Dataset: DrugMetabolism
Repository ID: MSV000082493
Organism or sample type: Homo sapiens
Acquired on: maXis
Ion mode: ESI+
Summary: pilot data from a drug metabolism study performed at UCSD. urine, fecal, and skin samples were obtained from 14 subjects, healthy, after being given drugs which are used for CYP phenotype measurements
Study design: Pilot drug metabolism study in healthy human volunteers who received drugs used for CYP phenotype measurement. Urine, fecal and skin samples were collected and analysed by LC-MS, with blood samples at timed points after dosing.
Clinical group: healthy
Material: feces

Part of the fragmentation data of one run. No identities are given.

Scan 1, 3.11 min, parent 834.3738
180.0641;10
180.1002;100
181.1032;25
305.1862;43
306.1871;30
337.1010;12
490.6989;14
530.1930;38
531.1984;18
587.3239;12
721.8018;13
725.0598;11
808.0175;12
834.3771;23

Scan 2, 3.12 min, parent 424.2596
132.0849;9
180.1005;12
180.9898;9
212.0558;11
218.1143;19
224.1229;9
228.0576;9
256.0566;9
299.1746;70
300.1820;15
365.1396;10
380.1285;9
422.2878;10
424.2596;100

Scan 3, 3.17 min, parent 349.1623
95.0787;7
133.0991;6
149.0659;8
207.1194;8
214.9835;6
217.1219;7
250.1449;6
251.1493;9
253.0509;11
255.0698;6
268.9414;6
290.0410;9
312.6661;13
349.1624;100

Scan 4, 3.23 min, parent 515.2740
163.0704;14
168.0993;37
177.0871;20
206.0884;8
223.0947;33
275.1736;15
293.1870;100
294.1845;21
316.0972;8
331.1568;8
348.1823;9
388.1719;8
446.1650;9
515.2769;19

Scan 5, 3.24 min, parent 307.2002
122.0922;13
126.0895;3
136.1073;3
153.1153;3
164.1041;9
180.0986;8
182.1162;100
183.1180;17
247.1818;27
248.1791;7
258.8600;3
289.1941;3
305.2003;4
307.2026;94

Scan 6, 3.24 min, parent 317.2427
149.0579;100
198.1836;43
203.0532;12
206.0574;7
207.9404;7
224.0913;10
228.0787;12
234.9438;7
240.0961;6
250.0464;5
261.0995;6
273.0951;6
299.0577;7
317.2420;18

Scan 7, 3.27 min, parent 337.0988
149.0188;12
151.0713;8
169.0291;9
180.0981;12
186.9460;10
210.1131;8
236.1177;12
254.9822;10
264.2135;12
289.1671;10
299.1706;8
304.2296;14
335.1816;100
335.2389;12

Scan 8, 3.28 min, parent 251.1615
132.0491;5
140.9771;5
144.0352;5
157.0685;6
193.0972;5
211.0674;4
213.0031;6
213.0942;5
217.0522;3
233.1470;13
234.1776;4
242.1399;4
244.1207;5
251.1600;100

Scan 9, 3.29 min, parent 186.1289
76.9995;8
95.0296;9
127.0906;16
128.0894;9
144.9682;7
145.0969;8
145.9263;10
150.0612;13
162.9980;8
163.1128;100
165.1084;9
167.1417;12
181.0117;15
186.1296;16

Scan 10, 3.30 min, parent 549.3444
271.1398;1
299.1733;26
300.1838;36
301.1852;8
302.1737;2
337.1071;6
372.2081;1
388.2827;2
424.2596;10
425.2704;22
426.2702;6
427.2711;2
547.3193;1
549.3437;100

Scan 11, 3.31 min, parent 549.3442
227.1541;1
241.1661;1
271.1530;1
272.1453;1
299.1741;17
300.1831;29
301.1851;6
337.0981;1
424.2600;6
425.2664;10
426.2711;5
546.1681;1
547.3221;1
549.3441;100

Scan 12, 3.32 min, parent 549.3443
169.0805;1
225.1379;2
299.1747;15
299.2620;2
300.1829;25
301.1895;8
337.1039;7
352.2332;1
424.2610;11
425.2677;16
426.2771;9
427.2764;3
547.3439;2
549.3432;100

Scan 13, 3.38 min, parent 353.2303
170.0493;3
176.1510;3
178.9974;4
179.0577;3
215.0218;4
254.0600;4
272.0143;5
287.0740;3
305.1087;4
331.0678;11
332.1400;3
335.2078;4
344.2137;6
353.2306;100

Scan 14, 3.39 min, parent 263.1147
207.0184;2
245.0412;3
253.0289;3
261.1090;100
263.1140;23

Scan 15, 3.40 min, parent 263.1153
152.0416;3
193.0546;4
203.1067;3
205.0312;3
212.0967;3
233.0915;3
256.9520;2
261.1070;100
263.1147;46

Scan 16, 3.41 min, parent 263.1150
261.1092;100
263.1153;25

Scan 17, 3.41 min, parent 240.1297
105.0288;23
117.0870;11
163.0729;100
164.0750;11

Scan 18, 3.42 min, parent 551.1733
160.9878;7
197.0116;8
239.1275;8
295.0821;16
313.0926;46
331.0610;100
332.0645;24
333.0528;27
515.1973;62
516.1974;21
548.3336;7
549.3533;12
549.4169;8
551.1716;18

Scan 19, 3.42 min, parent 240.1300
105.0291;16
117.0873;10
123.0399;2
163.0730;100
164.0773;11

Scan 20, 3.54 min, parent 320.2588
121.0595;6
138.9968;6
209.1013;4
219.0522;5
220.1101;8
232.0984;4
245.0926;5
255.0527;5
261.1071;18
261.1409;5
287.1073;4
300.2864;4
309.7440;5
320.2604;100

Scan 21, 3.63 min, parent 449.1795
147.1149;8
149.0583;10
172.9873;9
229.0599;8
333.0898;13
375.2745;10
400.9997;8
407.0619;14
411.2853;20
447.2034;8
447.2290;9
447.3228;9
447.3471;9
449.1783;100

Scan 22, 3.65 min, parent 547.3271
180.0939;5
255.1490;16
337.0805;7
337.1044;12
362.2253;5
408.9767;5
412.3828;5
422.2465;46
422.2937;6
423.2467;33
464.9924;5
507.2605;5
545.3106;6
547.3265;100

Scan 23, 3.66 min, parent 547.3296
174.9486;12
180.0965;13
243.1355;11
255.1492;28
337.1050;30
338.1117;11
349.1394;12
422.2448;88
423.2408;27
425.1574;11
427.1928;14
485.2352;12
545.3366;13
547.3273;100

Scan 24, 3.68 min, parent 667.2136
180.1146;7
313.1203;5
337.1055;70
338.1089;8
353.1025;100
354.1094;37
375.1413;5
402.1692;6
417.2503;7
623.0817;5
624.9648;5
649.6254;5
664.4310;7
665.3499;6

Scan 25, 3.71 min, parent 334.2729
89.0577;3
137.0542;2
149.0569;5
150.0579;3
156.9845;3
165.0535;3
174.1069;2
177.0881;3
230.0546;3
252.0829;2
264.9606;2
290.1292;3
317.2003;2
334.2731;100

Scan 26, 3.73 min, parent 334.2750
149.0618;10
150.0662;3
161.0918;3
172.0509;3
215.0632;3
216.8549;3
218.1582;3
253.8779;3
273.0823;3
275.0193;4
275.1302;4
301.9814;3
332.1632;3
334.2741;100

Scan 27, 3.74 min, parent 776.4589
180.1017;30
181.0967;6
305.1835;25
306.1186;6
359.1929;16
417.2220;5
432.1818;6
484.2826;100
485.2852;26
486.2910;13
509.2856;5
688.9853;6
718.0943;6
776.4521;7

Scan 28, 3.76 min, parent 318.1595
95.0811;5
121.0890;6
125.1337;6
126.0907;7
149.0596;13
150.0589;6
177.0246;5
180.1008;100
181.1021;6
204.1353;5
206.0488;18
224.0606;14
242.0712;6
306.1901;5

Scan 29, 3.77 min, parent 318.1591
80.0438;6
83.0799;5
84.9566;5
107.0677;6
149.0565;10
179.1136;7
180.0981;100
181.0936;7
206.0466;12
224.0564;14
226.1190;5
240.0626;8
242.0688;10
299.1624;8

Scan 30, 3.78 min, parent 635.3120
180.0970;32
224.0592;21
242.0705;14
331.1313;16
338.1051;13
349.1431;50
367.1529;29
439.0327;11
456.2146;31
469.0984;14
510.2198;54
511.2416;33
562.1317;11
635.3088;100

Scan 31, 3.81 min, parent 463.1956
159.1124;6
195.1330;6
199.1498;6
212.1262;6
237.0803;10
377.9958;6
442.2976;6
443.2761;8
444.2835;13
445.2262;7
454.2198;7
460.2858;10
461.2346;7
463.1940;100

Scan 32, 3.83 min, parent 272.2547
80.9365;8
133.0891;6
174.0545;8
175.1461;7
203.1048;7
214.0916;6
239.1383;15
254.2466;100
255.2538;14
260.1332;8
266.1009;7
269.1422;6
270.1383;17
272.2548;13

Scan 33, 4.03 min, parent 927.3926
231.0891;10
438.1976;10
501.2661;9
529.0115;12
577.2902;9
585.7682;9
628.6274;15
675.2947;9
747.3443;14
790.0292;9
850.3138;10
867.3233;11
867.3593;15
927.3835;100

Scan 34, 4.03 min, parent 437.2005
99.0735;77
130.9725;100
240.1034;70
240.8870;77
314.8713;97
315.0082;87
355.2736;73
356.2777;87
364.1956;83
375.2218;77
433.1621;87
435.1396;77
435.2639;87
435.2967;93

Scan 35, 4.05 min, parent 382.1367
185.1001;16
201.1425;14
213.0373;28
227.1212;13
249.1784;14
301.0695;13
304.1669;27
307.2623;19
331.1753;13
335.1437;19
339.6655;14
355.2282;14
364.1929;27
382.1396;100

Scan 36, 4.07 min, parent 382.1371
123.0380;33
168.0397;20
203.1032;21
209.1490;23
213.0330;22
273.2603;24
290.0751;32
303.1005;20
308.9940;22
317.9659;19
324.8059;32
358.6964;28
361.0104;19
382.1323;100

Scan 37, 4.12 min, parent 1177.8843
339.2673;4
357.2794;100
358.2824;24
359.2851;4
375.2896;26
376.2940;6
393.2971;4
767.5823;7
768.5896;2
785.5922;93
786.5948;47
787.6003;14
788.6064;2

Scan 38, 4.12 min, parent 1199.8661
413.2664;6
414.2679;3
415.2814;100
416.2848;21
417.2890;4
433.2914;13
434.2954;4
805.5642;2
807.5729;82
808.5779;43
809.5775;11

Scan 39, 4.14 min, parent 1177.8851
339.2711;3
357.2798;100
358.2798;32
359.2855;6
375.2920;20
376.2934;7
393.3070;2
767.5876;7
783.5764;10
784.5743;5
785.5921;95
786.5942;50
787.5970;16
788.6075;2

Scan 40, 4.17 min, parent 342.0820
105.0285;85
106.0362;6
149.0568;100
150.0607;13
200.9793;7
212.9850;5
238.9977;16
265.0122;20
281.0266;10
283.0262;96
284.0276;15
285.0243;8
340.1098;14
342.0840;22

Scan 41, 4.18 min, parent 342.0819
105.0295;53
149.0564;95
163.0740;12
200.9861;8
212.9800;11
239.0115;8
240.0044;6
265.0177;16
267.0138;7
283.0246;100
284.0261;12
285.0243;6
340.1138;20
342.0858;28

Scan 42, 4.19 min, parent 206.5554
82.0303;7
105.0284;100
106.0322;12
123.1106;11
160.9964;10
164.1123;7
178.9940;18
186.0414;8
189.1098;7
195.0449;29
197.0031;12
199.0522;9
200.9690;7
204.0565;14

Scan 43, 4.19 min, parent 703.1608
149.0590;5
371.0794;4
389.0454;21
391.0447;6
407.0556;100
408.0599;30
409.0558;31
410.0603;4
411.0468;5
427.0627;4
510.6731;4
543.7141;4
667.3224;5
703.1671;6

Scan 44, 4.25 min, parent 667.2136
233.0740;3
267.0538;2
314.2211;2
335.1278;2
337.1047;100
337.2399;3
338.1043;24
339.1043;4
353.0984;14
354.1012;2
373.2399;3
664.4100;3
665.4381;3

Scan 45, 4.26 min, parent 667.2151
213.8776;3
337.1041;100
338.1099;27
339.2556;4
353.0974;15
408.2199;3
459.2555;3
484.2797;3
490.0791;3
545.5778;4
565.3063;4
610.5900;3
665.3814;5
665.4625;4

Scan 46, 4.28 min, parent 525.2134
170.9883;7
200.1022;7
255.1923;7
305.0971;9
314.2127;6
409.1198;8
419.2243;7
494.7204;7
502.1151;6
507.3659;10
509.3942;9
523.3004;8
523.3893;11
525.2068;100

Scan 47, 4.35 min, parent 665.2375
160.9507;11
195.1416;10
313.2370;9
319.2320;13
337.1013;86
338.0980;17
351.1210;100
352.1170;8
353.0226;8
479.2705;10
499.5970;11
625.8042;11
663.3949;20
663.4592;19

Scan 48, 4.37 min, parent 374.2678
106.0316;6
123.0375;34
123.0578;7
149.0495;6
149.0740;6
159.0767;8
163.0675;6
269.2610;7
272.9851;6
301.1803;14
339.0094;9
351.0909;7
371.2564;6
374.2669;100

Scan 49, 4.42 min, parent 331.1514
121.0128;3
149.0562;10
153.1250;2
222.0850;3
269.1280;2
271.2246;2
277.2026;2
282.0419;4
285.1952;2
290.0903;3
309.8664;2
313.2254;5
329.3157;2
331.1528;100

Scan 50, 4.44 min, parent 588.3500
125.1270;12
133.0798;17
351.6948;10
357.1497;10
357.2761;9
411.0627;10
419.1897;10
521.2963;10
558.0775;11
559.8297;12
577.3521;13
585.3355;34
586.3605;18
588.3448;100

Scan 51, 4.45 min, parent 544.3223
89.0542;3
133.0794;6
147.0758;4
177.1113;6
181.1224;4
210.1131;3
277.1568;3
277.2155;5
343.1459;3
485.2745;3
541.3134;4
541.8104;3
541.8530;3
544.3247;100

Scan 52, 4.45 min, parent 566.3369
99.9821;4
143.1165;4
177.1064;5
221.1376;3
243.1485;4
283.2302;3
351.1382;3
381.9156;3
477.2637;3
533.3094;3
563.8520;7
564.3207;3
564.3539;7
566.3340;100

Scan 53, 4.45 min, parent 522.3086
104.0984;3
133.0845;3
165.0848;3
177.1120;4
184.0747;4
188.0995;2
233.1889;2
298.1885;2
339.2903;3
480.3165;2
504.3420;2
519.3014;6
520.2974;3
522.3091;100

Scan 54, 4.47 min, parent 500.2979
89.0555;4
133.0827;3
163.0723;2
177.1156;2
244.0963;2
277.2184;2
362.6685;2
363.1785;2
375.2522;2
479.0410;2
487.8288;2
497.2881;9
498.2844;3
500.2959;100

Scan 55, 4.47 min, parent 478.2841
89.0561;2
133.0816;4
177.1154;3
232.1316;1
339.2857;2
386.2330;1
412.2963;1
435.0928;2
463.9164;2
475.2757;7
475.7747;4
475.8092;2
476.2881;3
478.2819;100

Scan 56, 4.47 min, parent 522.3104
104.1019;17
123.1183;3
125.0020;2
163.0732;2
184.0720;60
339.2928;7
479.3144;3
504.3461;6
511.3166;4
519.3038;6
519.8163;5
520.3011;3
520.3440;3
522.3099;100

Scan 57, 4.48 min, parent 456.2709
80.0503;2
89.0523;2
105.0305;2
133.0841;4
165.0893;2
232.0850;1
285.0879;1
287.0878;1
435.0911;1
448.2780;1
453.2670;3
453.7691;4
454.2676;1
456.2704;100

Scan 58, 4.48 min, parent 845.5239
133.9683;1
219.1361;1
322.2512;1
341.2064;1
448.9398;1
461.3070;1
492.2089;1
505.3279;1
585.9256;1
786.8052;1
810.4700;1
841.5768;2
842.5750;1
845.5237;100

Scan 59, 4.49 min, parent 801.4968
200.1142;1
365.1339;1
375.2001;1
393.2369;1
541.7040;1
542.2968;1
551.3076;1
780.5042;1
797.5350;1
798.3903;1
798.5491;1
799.2520;1
799.5654;1
801.4973;100

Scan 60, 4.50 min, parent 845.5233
285.0518;2
397.0964;2
499.1620;1
527.1972;1
539.5862;2
735.0533;2
763.5225;1
788.6667;2
804.0515;1
825.6517;2
833.0456;2
841.3497;2
841.5730;3
845.5225;100

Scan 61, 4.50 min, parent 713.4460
365.1358;1
367.1426;1
391.0994;1
399.2593;1
578.2354;1
641.3364;1
711.1056;1
711.2979;1
713.4456;100

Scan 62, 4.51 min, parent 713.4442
199.0998;1
433.0304;1
504.2450;1
565.5831;1
620.6600;1
696.6909;1
699.0985;1
709.4879;1
710.5029;1
711.0753;2
711.4422;1
711.7799;1
713.4434;100

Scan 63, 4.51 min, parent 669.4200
133.0805;1
156.1853;1
385.4164;1
435.2219;1
441.2339;1
458.2302;1
467.1146;1
557.2861;1
664.9756;1
666.4653;1
667.0603;1
667.2740;1
667.3854;1
669.4183;100

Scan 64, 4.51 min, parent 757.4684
207.0580;1
277.1584;1
394.4694;1
465.1957;1
468.7424;1
575.7968;1
603.7504;1
725.3566;1
738.4114;1
747.4535;1
755.1110;1
755.4289;1
755.8124;1
757.4695;100

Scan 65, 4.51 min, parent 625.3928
477.9889;2
540.0027;5
622.0281;100
623.0312;27
625.3920;38

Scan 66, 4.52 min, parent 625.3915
540.0101;3
622.0291;100
623.0317;29
625.3922;30

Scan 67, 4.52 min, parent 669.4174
133.0789;3
144.0745;2
164.0945;2
177.1116;3
210.1165;2
311.1914;2
349.1437;2
417.2324;2
626.0305;2
667.0628;7
667.2117;2
667.3539;2
667.4055;10
669.4164;100

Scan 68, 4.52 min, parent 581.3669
199.1220;2
203.1865;1
232.1283;2
248.2040;1
296.1366;1
350.1812;2
355.2252;2
365.6744;1
407.1884;1
409.8825;2
563.2617;1
578.3689;2
578.9948;1
581.3643;100

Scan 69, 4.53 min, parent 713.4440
133.0854;4
337.2054;3
365.1350;45
366.1370;41
367.1418;39
368.1420;27
369.1418;3
548.3483;3
679.3494;7
699.7309;4
710.4211;4
710.9918;3
711.4388;3
713.4402;100

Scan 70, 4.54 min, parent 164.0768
105.0288;100
106.0315;9
164.0766;50

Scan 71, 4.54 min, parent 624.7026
540.0059;4
622.0278;100
623.0325;18
624.6990;8

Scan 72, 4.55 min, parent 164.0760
105.0289;100
106.0324;11
164.0760;32

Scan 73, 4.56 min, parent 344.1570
105.0290;11
163.0728;100
164.0756;11

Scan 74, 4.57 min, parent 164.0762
105.0285;100
106.0318;10
164.0766;39

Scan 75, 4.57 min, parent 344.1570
105.0290;13
163.0726;100
164.0768;10

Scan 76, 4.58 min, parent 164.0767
105.0296;100
106.0337;14
164.0761;39

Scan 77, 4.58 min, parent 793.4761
89.0539;2
133.0823;7
177.1146;3
243.1505;2
247.2099;2
291.2358;3
365.1375;3
455.2259;5
760.4641;2
760.9688;2
790.4604;4
790.9943;12
791.4948;10
793.4740;100

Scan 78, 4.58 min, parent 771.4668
89.0542;3
133.0837;5
177.1095;3
221.1362;2
247.2011;1
291.2292;3
365.1352;2
427.1092;3
738.4516;1
760.4657;1
768.4520;3
768.9799;10
769.4814;7
771.4605;100

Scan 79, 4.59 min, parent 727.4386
87.0392;1
89.0546;3
133.0827;5
177.1100;4
199.1252;1
221.1382;3
243.1472;1
247.2009;2
265.1651;1
291.2294;3
724.4288;3
724.9544;13
725.4568;9
727.4346;100

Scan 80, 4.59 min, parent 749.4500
89.0555;2
133.0828;4
166.0880;2
177.1079;3
188.1018;2
199.1211;1
221.1361;3
247.2064;1
291.2344;3
495.2611;1
746.4386;2
746.9635;12
747.4713;8
749.4487;100

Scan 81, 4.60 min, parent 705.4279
365.1359;100
366.1389;19
705.4206;13

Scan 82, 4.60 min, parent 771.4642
133.0837;4
177.1089;3
188.1016;1
199.1237;1
210.1141;2
243.1507;1
267.1749;1
287.1762;1
291.2320;3
728.4001;1
768.4482;3
768.9851;12
769.4800;10
771.4589;100

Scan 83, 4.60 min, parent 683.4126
89.0550;4
102.0632;2
133.0818;4
177.1090;4
221.1396;3
243.1530;2
265.1665;2
291.2320;4
365.1348;4
366.1381;5
680.3959;2
680.9259;8
681.4338;7
683.4083;100

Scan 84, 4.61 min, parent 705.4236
365.1361;100
366.1399;19
367.1408;2
702.9432;5
703.4448;3
705.4211;63

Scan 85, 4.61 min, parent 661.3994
89.0553;2
133.0821;3
165.0897;2
177.1111;4
199.1247;2
221.1369;3
265.1642;2
291.2307;2
365.1369;6
650.4085;2
658.3884;3
658.9170;7
659.4162;7
661.3959;100

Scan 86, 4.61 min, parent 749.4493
89.0560;4
133.0815;6
155.1030;2
166.0863;2
177.1117;5
247.2041;2
265.1677;2
291.2318;2
716.4377;2
716.9505;1
746.4329;2
746.9633;12
747.4733;10
749.4482;100

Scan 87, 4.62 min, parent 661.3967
89.0552;2
133.0820;4
166.0873;1
177.1113;3
199.1226;2
221.1375;2
243.1488;2
265.1590;1
291.2293;2
365.1357;2
658.3884;2
658.9143;9
659.4170;6
661.3951;100

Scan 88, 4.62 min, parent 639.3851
89.0551;1
133.0832;4
155.0957;1
177.1097;2
199.1240;1
221.1383;3
247.2032;1
291.2313;2
339.1599;2
628.3882;1
636.3772;2
636.9036;5
637.4088;4
639.3827;100

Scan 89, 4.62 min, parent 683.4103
89.0550;1
133.0824;4
177.1109;2
210.1142;1
265.1629;2
291.2279;2
365.1375;3
366.1375;2
650.4032;2
672.4146;1
680.3937;2
680.9315;7
681.4305;5
683.4085;100

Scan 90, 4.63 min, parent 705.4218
89.0548;2
117.0870;1
133.0827;5
177.1098;1
243.1470;2
265.1656;1
291.2310;2
365.1356;21
366.1396;5
694.4211;2
702.4097;2
702.9441;8
703.4439;8
705.4227;100

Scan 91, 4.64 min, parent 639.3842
133.0822;2
177.1122;2
221.1377;1
243.1513;1
247.1996;1
254.1391;1
265.1673;1
291.2316;1
451.2274;1
628.3958;1
636.3679;2
636.8997;5
637.4022;4
639.3829;100
